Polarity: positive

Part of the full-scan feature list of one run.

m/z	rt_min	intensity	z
492.453	16.24	1.5e1	-
142.992	16.24	1.2e1	-
139.990	16.24	5.1e1	-
665.654	16.24	3.6e1	-
586.532	16.24	3.2e1	-
385.300	16.24	3.1e1	-
243.890	16.24	3.0e1	-
561.522	16.24	2.7e1	-
494.463	16.24	2.5e1	-
763.525	16.24	1.9e1	-
284.296	16.24	1.6e1	-
136.022	16.24	1.3e1	-
105.957	16.24	1.3e1	-
543.456	16.24	1.2e1	-
762.732	16.24	1.1e1	-
619.590	16.25	3.6e1	-
687.649	16.25	2.9e1	-
401.291	16.25	2.8e1	-
217.106	16.25	2.1e1	-
764.548	16.25	1.5e1	-
568.440	16.25	1.5e1	-
261.130	16.25	1.4e1	-
591.563	16.26	3.9e1	-
585.504	16.26	2.4e1	-
542.575	16.26	2.1e1	-
557.480	16.26	1.6e1	-
473.367	16.26	1.4e1	-
339.353	16.26	1.3e1	-
554.571	16.27	5.4e1	-
664.654	16.27	3.9e1	-
623.630	16.27	3.6e1	-
577.550	16.27	3.2e1	-
149.024	16.27	1.1e1	-
464.425	16.27	1.1e1	-
556.589	16.28	2.5e1	-
525.523	16.28	2.4e1	-
640.581	16.28	2.4e1	-
710.663	16.28	2.1e1	-
485.382	16.28	1.3e1	-
463.398	16.28	9.1e0	-
688.668	16.29	4.0e1	-
644.605	16.29	3.8e1	-
534.506	16.29	3.7e1	-
487.360	16.29	2.1e1	-
407.333	16.29	2.0e1	-
250.178	16.29	1.7e1	-
624.625	16.30	4.9e1	-
647.629	16.30	3.3e1	-
570.475	16.30	2.4e1	-
735.642	16.30	1.6e1	-
186.984	16.30	1.4e1	-
327.253	16.30	1.2e1	-
928.243	16.30	1.1e1	-
596.610	16.30	5.2e1	-
660.649	16.30	4.1e1	-
536.512	16.30	4.1e1	-
546.503	16.30	3.0e1	-
615.559	16.30	2.7e1	-
521.481	16.30	2.3e1	-
498.506	16.30	2.0e1	-
182.964	16.30	2.0e1	-
513.520	16.30	1.5e1	-
541.440	16.30	1.3e1	-
736.677	16.31	2.1e1	-
795.587	16.31	1.6e1	-
595.591	16.32	4.4e1	-
672.641	16.32	4.3e1	-
600.543	16.32	3.8e1	-
563.526	16.32	3.4e1	-
635.624	16.33	4.1e1	-
684.641	16.33	3.8e1	-
661.631	16.33	3.7e1	-
560.513	16.33	3.5e1	-
651.659	16.33	3.3e1	-
573.521	16.33	2.9e1	-
561.510	16.33	2.7e1	-
508.486	16.33	2.4e1	-
555.564	16.33	2.3e1	-
516.448	16.33	1.6e1	-
649.641	16.34	4.4e1	-
616.582	16.34	4.4e1	-
581.587	16.34	3.6e1	-
399.315	16.34	2.6e1	-
664.473	16.34	2.4e1	-
524.515	16.35	4.7e1	-
690.685	16.35	4.6e1	-
652.664	16.35	4.5e1	-
551.527	16.35	3.8e1	-
630.587	16.35	3.6e1	-
673.643	16.35	3.0e1	-
558.492	16.35	2.0e1	-
511.502	16.35	1.8e1	-
527.537	16.35	1.4e1	-
676.657	16.35	4.7e1	-
631.580	16.35	4.0e1	-
686.659	16.35	3.5e1	-
327.249	16.35	1.7e1	-
449.373	16.35	1.5e1	-
921.721	16.35	1.3e1	-
528.555	16.35	1.1e1	-
